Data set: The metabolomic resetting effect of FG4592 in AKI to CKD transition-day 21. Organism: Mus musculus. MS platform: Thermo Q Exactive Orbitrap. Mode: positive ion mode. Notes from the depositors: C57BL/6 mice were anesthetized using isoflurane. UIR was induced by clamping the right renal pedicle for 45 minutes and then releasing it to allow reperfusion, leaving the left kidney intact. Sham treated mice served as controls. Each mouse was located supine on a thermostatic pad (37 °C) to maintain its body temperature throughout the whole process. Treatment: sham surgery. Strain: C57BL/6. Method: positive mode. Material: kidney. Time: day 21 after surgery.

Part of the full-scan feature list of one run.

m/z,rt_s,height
190.1,405,9.6e5
120.1,405,8.2e5
117.1,405,5.9e5
221.1,405,4.9e5
231.1,405,3.6e5
185.1,405,3.0e5
183.0,405,2.6e5
157.0,407,3.1e6
119.1,407,2.4e6
102.1,407,1.7e6
786.2,407,1.5e6
102.1,407,1.2e6
123.1,407,1.2e6
114.1,407,1.2e6
137.0,407,1.1e6
243.1,407,6.8e5
114.1,407,5.9e5
196.1,407,4.0e5
133.1,407,3.8e5
249.1,407,3.5e5
187.1,407,3.2e5
139.1,407,2.8e5
182.1,407,2.7e5
186.1,407,2.6e5
140.1,407,2.4e5
180.1,407,2.2e5
137.0,408,2.9e6
113.0,408,1.2e6
348.1,408,1.1e6
439.1,408,9.7e5
127.1,408,7.2e5
167.0,408,4.6e5
151.1,408,3.5e5
237.2,408,3.4e5
90.5,408,3.1e5
89.5,408,2.8e5
123.1,410,1.5e6
127.0,410,1.4e6
102.0,410,1.3e6
242.2,410,1.1e6
